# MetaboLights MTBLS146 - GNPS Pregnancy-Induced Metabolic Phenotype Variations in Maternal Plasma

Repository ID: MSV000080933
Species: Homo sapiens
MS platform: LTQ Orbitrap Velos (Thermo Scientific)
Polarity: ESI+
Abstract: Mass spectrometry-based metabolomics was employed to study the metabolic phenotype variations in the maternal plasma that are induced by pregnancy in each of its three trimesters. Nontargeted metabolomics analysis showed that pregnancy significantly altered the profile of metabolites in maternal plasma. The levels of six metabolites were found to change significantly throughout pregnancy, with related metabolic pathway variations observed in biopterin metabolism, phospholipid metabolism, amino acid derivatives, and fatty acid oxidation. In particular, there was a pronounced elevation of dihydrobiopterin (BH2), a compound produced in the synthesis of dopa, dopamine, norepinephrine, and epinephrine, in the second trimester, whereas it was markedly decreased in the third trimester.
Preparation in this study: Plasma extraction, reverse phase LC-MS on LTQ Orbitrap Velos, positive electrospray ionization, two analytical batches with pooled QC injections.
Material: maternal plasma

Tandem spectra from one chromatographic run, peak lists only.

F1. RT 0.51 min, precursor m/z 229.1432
peakList <- data.frame(mz_array = c(101.1387, 111.1426, 129.1104, 147.0979, 193.1483, 197.1315, 211.1680),
  intensity_array = c(30, 68, 327, 400, 116, 34, 999))

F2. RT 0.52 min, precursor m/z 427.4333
peakList <- data.frame(mz_array = c(338.8504, 339.7836, 394.6772, 395.7208, 413.4314),
  intensity_array = c(49, 932, 130, 999, 102))

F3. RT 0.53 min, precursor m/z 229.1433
peakList <- data.frame(mz_array = c(111.1305, 129.0892, 141.0914, 147.0721, 193.1391, 197.1411, 211.1422),
  intensity_array = c(58, 333, 43, 405, 110, 33, 999))

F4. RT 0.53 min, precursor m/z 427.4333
peakList <- data.frame(mz_array = c(340.0367, 395.7025, 413.4293),
  intensity_array = c(477, 999, 95))

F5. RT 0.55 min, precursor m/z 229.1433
peakList <- data.frame(mz_array = c(88.1250, 101.0974, 111.1317, 129.1200, 141.1868, 147.0874, 193.1485, 197.0596, 211.1428),
  intensity_array = c(37, 25, 54, 336, 41, 394, 115, 31, 999))

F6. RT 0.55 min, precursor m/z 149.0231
peakList <- data.frame(mz_array = c(107.0958, 116.9871, 119.0490, 120.9880, 131.0226),
  intensity_array = c(68, 114, 25, 999, 127))

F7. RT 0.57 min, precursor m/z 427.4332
peakList <- data.frame(mz_array = c(339.6846, 357.3996, 395.2880, 395.9744, 413.4438),
  intensity_array = c(999, 68, 598, 607, 91))

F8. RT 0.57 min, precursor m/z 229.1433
peakList <- data.frame(mz_array = c(83.1140, 101.1301, 111.1025, 129.0967, 141.1147, 147.0790, 193.0887, 197.0579, 201.1205, 211.1571),
  intensity_array = c(41, 34, 81, 332, 36, 395, 118, 49, 22, 999))

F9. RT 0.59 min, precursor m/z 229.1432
peakList <- data.frame(mz_array = c(111.0591, 129.0646, 147.0709, 193.1288, 197.0058, 211.0910),
  intensity_array = c(66, 322, 378, 118, 45, 999))

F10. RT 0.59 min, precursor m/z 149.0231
peakList <- data.frame(mz_array = c(93.0706, 107.0753, 116.9872, 119.0855, 121.0159, 131.0599),
  intensity_array = c(33, 82, 122, 26, 999, 155))

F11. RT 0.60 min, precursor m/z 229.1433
peakList <- data.frame(mz_array = c(111.1155, 129.1004, 141.1269, 147.0911, 193.1261, 197.1365, 211.1839),
  intensity_array = c(56, 328, 38, 391, 110, 32, 999))

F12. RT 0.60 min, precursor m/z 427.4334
peakList <- data.frame(mz_array = c(338.8110, 339.7204, 395.3944, 396.0036, 413.3862),
  intensity_array = c(36, 999, 472, 603, 109))

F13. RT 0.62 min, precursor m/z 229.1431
peakList <- data.frame(mz_array = c(101.1333, 111.0911, 129.0570, 141.1405, 147.0758, 193.1361, 197.0750, 211.1688),
  intensity_array = c(26, 62, 302, 37, 348, 117, 34, 999))

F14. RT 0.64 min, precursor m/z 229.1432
peakList <- data.frame(mz_array = c(129.0558, 141.1045, 147.0736, 193.1117, 197.0194, 211.1266),
  intensity_array = c(329, 42, 391, 115, 38, 999))

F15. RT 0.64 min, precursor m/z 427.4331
peakList <- data.frame(mz_array = c(339.7338, 395.4138, 396.1356, 413.3948),
  intensity_array = c(999, 814, 346, 97))

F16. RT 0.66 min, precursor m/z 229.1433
peakList <- data.frame(mz_array = c(71.0681, 83.0895, 101.1194, 111.0806, 129.0925, 141.1555, 147.0821, 193.1238, 197.0149, 211.1185),
  intensity_array = c(20, 40, 26, 67, 320, 40, 401, 124, 32, 999))

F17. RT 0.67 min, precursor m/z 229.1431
peakList <- data.frame(mz_array = c(83.0897, 88.1160, 111.0718, 129.0566, 141.0960, 147.0626, 193.1837, 197.0366, 200.8753, 211.1287),
  intensity_array = c(44, 39, 55, 342, 44, 388, 122, 39, 23, 999))

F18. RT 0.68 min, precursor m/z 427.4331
peakList <- data.frame(mz_array = c(340.1221, 357.4380, 395.4044, 396.1169, 413.4972),
  intensity_array = c(374, 129, 999, 356, 129))

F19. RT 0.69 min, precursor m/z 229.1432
peakList <- data.frame(mz_array = c(83.1134, 111.1138, 129.0932, 141.1023, 147.0894, 193.1226, 197.0244, 211.1421),
  intensity_array = c(36, 61, 313, 29, 403, 118, 42, 999))

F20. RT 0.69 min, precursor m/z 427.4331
peakList <- data.frame(mz_array = c(338.7491, 339.7248, 395.4059, 396.1115, 413.3844),
  intensity_array = c(39, 999, 883, 306, 100))

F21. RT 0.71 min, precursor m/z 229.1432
peakList <- data.frame(mz_array = c(83.1107, 88.1037, 111.0982, 129.0699, 141.0977, 147.0663, 184.8415, 193.1074, 197.0425, 211.1421),
  intensity_array = c(41, 35, 62, 320, 44, 396, 25, 110, 35, 999))

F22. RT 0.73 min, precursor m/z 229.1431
peakList <- data.frame(mz_array = c(88.1139, 111.1020, 129.0699, 141.1745, 147.0776, 193.1329, 197.1331, 211.1623),
  intensity_array = c(34, 70, 317, 42, 384, 118, 29, 999))

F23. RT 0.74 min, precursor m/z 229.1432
peakList <- data.frame(mz_array = c(83.0771, 88.0774, 111.0849, 129.0681, 141.1007, 147.0466, 193.1290, 196.9584, 211.0890),
  intensity_array = c(49, 40, 64, 343, 33, 394, 139, 32, 999))

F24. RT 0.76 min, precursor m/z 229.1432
peakList <- data.frame(mz_array = c(88.1239, 101.1129, 111.0778, 129.0797, 141.1355, 147.0787, 185.1045, 193.1135, 197.1242, 211.1472),
  intensity_array = c(38, 23, 62, 335, 34, 394, 20, 118, 25, 999))

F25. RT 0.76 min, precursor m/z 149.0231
peakList <- data.frame(mz_array = c(93.0695, 107.0673, 117.0089, 119.0099, 121.0000, 131.0337),
  intensity_array = c(42, 72, 119, 35, 999, 165))

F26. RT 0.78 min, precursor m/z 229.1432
peakList <- data.frame(mz_array = c(101.1254, 111.0935, 129.0803, 141.1534, 147.0740, 193.1086, 197.0616, 211.1274),
  intensity_array = c(27, 56, 315, 53, 400, 123, 29, 999))

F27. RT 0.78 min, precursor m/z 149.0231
peakList <- data.frame(mz_array = c(93.0684, 117.0064, 118.9930, 121.0189, 131.0509),
  intensity_array = c(27, 114, 23, 999, 147))

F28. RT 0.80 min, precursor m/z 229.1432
peakList <- data.frame(mz_array = c(111.0773, 129.1050, 141.1077, 147.0953, 193.1032, 197.0042, 201.1298, 211.1436),
  intensity_array = c(53, 326, 46, 374, 122, 35, 22, 999))

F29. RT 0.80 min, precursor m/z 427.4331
peakList <- data.frame(mz_array = c(339.6712, 395.4376, 396.1248, 413.3907),
  intensity_array = c(999, 824, 338, 97))

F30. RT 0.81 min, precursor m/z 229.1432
peakList <- data.frame(mz_array = c(111.0875, 129.0865, 147.0591, 193.0749, 196.9890, 211.1193),
  intensity_array = c(51, 320, 382, 107, 37, 999))
